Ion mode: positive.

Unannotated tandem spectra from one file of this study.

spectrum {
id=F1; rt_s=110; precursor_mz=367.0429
peak,Peak m/z,Abund
1,367.0429,1000
}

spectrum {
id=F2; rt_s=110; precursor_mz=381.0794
peak,Peak m/z,Abund
1,381.0795,1000
}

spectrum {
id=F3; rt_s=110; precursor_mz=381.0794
peak,Peak m/z,Abund
1,80.9114,80
2,237.9195,77
3,377.0325,71
4,381.0795,1000
}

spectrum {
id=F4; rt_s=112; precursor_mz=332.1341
peak,Peak m/z,Abund
1,332.1341,1000
}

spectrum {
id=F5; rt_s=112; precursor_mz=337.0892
peak,Peak m/z,Abund
1,337.0891,1000
}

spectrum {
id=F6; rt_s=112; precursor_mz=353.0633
peak,Peak m/z,Abund
1,353.0632,1000
}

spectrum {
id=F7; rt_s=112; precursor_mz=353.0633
peak,Peak m/z,Abund
1,51.5546,451
2,52.7331,481
3,52.7420,487
4,56.9572,387
5,65.8070,419
6,72.1014,483
7,98.3824,395
8,134.4767,460
9,333.5038,483
10,353.0681,1000
}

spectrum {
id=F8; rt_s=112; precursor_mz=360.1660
peak,Peak m/z,Abund
1,360.1665,1000
}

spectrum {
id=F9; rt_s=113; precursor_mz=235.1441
peak,Peak m/z,Abund
1,233.1493,15
2,235.1442,1000
}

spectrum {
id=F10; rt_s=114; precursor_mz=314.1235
peak,Peak m/z,Abund
1,314.1234,1000
}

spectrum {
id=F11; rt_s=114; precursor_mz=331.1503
peak,Peak m/z,Abund
1,331.1501,1000
}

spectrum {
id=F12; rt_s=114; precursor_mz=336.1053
peak,Peak m/z,Abund
1,336.1052,1000
}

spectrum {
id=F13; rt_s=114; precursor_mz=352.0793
peak,Peak m/z,Abund
1,352.0793,1000
}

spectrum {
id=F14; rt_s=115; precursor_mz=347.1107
peak,Peak m/z,Abund
1,346.1134,221
2,347.1103,1000
}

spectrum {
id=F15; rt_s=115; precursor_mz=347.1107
peak,Peak m/z,Abund
1,72.0009,47
2,115.8648,48
3,140.8600,36
4,347.1099,1000
}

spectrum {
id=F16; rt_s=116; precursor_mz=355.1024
peak,Peak m/z,Abund
1,355.1024,1000
}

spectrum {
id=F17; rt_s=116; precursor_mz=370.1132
peak,Peak m/z,Abund
1,370.1132,1000
}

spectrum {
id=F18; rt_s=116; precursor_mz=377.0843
peak,Peak m/z,Abund
1,377.0843,1000
}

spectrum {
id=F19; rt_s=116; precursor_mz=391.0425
peak,Peak m/z,Abund
1,391.0425,1000
}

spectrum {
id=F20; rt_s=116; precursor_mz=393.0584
peak,Peak m/z,Abund
1,393.0584,1000
}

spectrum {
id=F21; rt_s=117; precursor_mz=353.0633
peak,Peak m/z,Abund
1,353.0632,1000
}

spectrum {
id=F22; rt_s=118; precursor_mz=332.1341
peak,Peak m/z,Abund
1,332.1342,1000
}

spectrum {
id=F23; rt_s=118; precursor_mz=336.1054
peak,Peak m/z,Abund
1,336.1055,1000
}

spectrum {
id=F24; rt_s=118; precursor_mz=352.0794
peak,Peak m/z,Abund
1,352.0795,1000
}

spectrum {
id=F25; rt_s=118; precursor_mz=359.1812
peak,Peak m/z,Abund
1,359.1813,1000
}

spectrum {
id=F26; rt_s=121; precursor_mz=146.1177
peak,Peak m/z,Abund
1,146.1177,1000
}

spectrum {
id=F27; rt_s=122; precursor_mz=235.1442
peak,Peak m/z,Abund
1,235.1441,1000
}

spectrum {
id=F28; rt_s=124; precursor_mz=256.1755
peak,Peak m/z,Abund
1,256.1756,1000
}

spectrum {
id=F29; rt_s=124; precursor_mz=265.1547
peak,Peak m/z,Abund
1,265.1548,1000
}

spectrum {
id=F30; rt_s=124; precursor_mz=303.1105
peak,Peak m/z,Abund
1,303.1106,1000
}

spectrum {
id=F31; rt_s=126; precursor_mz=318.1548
peak,Peak m/z,Abund
1,318.1548,1000
}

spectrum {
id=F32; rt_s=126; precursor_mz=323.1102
peak,Peak m/z,Abund
1,323.1101,1000
}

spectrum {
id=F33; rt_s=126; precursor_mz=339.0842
peak,Peak m/z,Abund
1,339.0841,1000
}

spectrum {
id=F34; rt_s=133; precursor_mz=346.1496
peak,Peak m/z,Abund
1,346.1495,1000
}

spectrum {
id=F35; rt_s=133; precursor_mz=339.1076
peak,Peak m/z,Abund
1,339.1076,1000
}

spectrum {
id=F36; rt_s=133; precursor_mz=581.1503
peak,Peak m/z,Abund
1,581.1503,1000
}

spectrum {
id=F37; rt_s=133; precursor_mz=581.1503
peak,Peak m/z,Abund
1,287.0553,1000
2,581.1494,27
}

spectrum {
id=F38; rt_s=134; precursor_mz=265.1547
peak,Peak m/z,Abund
1,265.1547,1000
}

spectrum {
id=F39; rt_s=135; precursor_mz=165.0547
peak,Peak m/z,Abund
1,165.0547,1000
}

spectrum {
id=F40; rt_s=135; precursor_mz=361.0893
peak,Peak m/z,Abund
1,361.0894,1000
}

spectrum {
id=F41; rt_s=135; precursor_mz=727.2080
peak,Peak m/z,Abund
1,727.2083,1000
}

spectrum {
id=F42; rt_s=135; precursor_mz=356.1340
peak,Peak m/z,Abund
1,356.1339,1000
}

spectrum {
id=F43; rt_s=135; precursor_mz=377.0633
peak,Peak m/z,Abund
1,377.0632,1000
}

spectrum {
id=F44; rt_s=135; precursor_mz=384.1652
peak,Peak m/z,Abund
1,384.1651,1000
}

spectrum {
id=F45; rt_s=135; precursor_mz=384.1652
peak,Peak m/z,Abund
1,60.7015,224
2,96.5633,218
3,96.8354,429
4,107.5661,208
5,114.4009,214
6,147.0441,1000
7,159.5239,222
8,201.8742,234
}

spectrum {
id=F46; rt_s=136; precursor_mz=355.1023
peak,Peak m/z,Abund
1,355.1022,1000
}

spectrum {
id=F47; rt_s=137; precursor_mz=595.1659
peak,Peak m/z,Abund
1,595.1662,1000
}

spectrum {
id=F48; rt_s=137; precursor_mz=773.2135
peak,Peak m/z,Abund
1,773.2138,1000
}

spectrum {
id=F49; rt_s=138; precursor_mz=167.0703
peak,Peak m/z,Abund
1,167.0704,1000
}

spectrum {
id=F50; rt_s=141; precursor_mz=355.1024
peak,Peak m/z,Abund
1,355.1024,1000
}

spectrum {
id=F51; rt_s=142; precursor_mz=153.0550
peak,Peak m/z,Abund
1,149.0599,43
2,153.0547,1000
}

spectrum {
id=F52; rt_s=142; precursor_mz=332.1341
peak,Peak m/z,Abund
1,332.1341,1000
}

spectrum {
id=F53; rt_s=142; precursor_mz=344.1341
peak,Peak m/z,Abund
1,344.1340,1000
}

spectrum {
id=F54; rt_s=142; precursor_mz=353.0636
peak,Peak m/z,Abund
1,353.0635,1000
}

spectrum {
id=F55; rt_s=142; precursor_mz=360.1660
peak,Peak m/z,Abund
1,360.1655,1000
}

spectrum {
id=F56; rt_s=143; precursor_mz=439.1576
peak,Peak m/z,Abund
1,439.1575,1000
}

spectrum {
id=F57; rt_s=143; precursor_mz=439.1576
peak,Peak m/z,Abund
1,50.4064,50
2,51.5526,41
3,62.3444,42
4,68.8720,44
5,89.3195,50
6,90.6788,48
7,90.8029,44
8,96.8371,74
9,155.5338,46
10,185.8206,53
11,439.1573,1000
}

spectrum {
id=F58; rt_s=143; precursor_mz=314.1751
peak,Peak m/z,Abund
1,314.1750,1000
}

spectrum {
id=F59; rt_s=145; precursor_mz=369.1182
peak,Peak m/z,Abund
1,369.1182,1000
}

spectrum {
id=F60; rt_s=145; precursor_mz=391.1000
peak,Peak m/z,Abund
1,391.1000,1000
}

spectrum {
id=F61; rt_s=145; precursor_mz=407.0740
peak,Peak m/z,Abund
1,407.0740,1000
}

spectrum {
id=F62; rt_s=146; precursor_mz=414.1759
peak,Peak m/z,Abund
1,414.1759,1000
}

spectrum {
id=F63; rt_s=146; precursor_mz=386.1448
peak,Peak m/z,Abund
1,386.1447,1000
}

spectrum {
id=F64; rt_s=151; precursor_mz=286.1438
peak,Peak m/z,Abund
1,286.1439,1000
}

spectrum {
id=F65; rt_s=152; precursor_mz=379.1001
peak,Peak m/z,Abund
1,379.1000,1000
}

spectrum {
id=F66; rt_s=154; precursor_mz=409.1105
peak,Peak m/z,Abund
1,409.1104,1000
}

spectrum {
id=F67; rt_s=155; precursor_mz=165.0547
peak,Peak m/z,Abund
1,165.0547,1000
}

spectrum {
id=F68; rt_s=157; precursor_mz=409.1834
peak,Peak m/z,Abund
1,409.1835,1000
}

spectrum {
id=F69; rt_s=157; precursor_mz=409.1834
peak,Peak m/z,Abund
1,142.9515,31
2,254.2689,28
3,261.0303,29
4,409.1833,1000
}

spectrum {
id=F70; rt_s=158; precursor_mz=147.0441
peak,Peak m/z,Abund
1,147.0441,1000
}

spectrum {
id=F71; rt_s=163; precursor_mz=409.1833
peak,Peak m/z,Abund
1,409.1834,1000
}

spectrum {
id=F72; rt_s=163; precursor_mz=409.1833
peak,Peak m/z,Abund
1,55.9050,12
2,58.0619,12
3,75.9427,12
4,127.8392,13
5,409.1833,1000
}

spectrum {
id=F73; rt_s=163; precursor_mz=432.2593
peak,Peak m/z,Abund
1,432.2593,1000
}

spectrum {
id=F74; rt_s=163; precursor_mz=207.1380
peak,Peak m/z,Abund
1,207.1380,1000
}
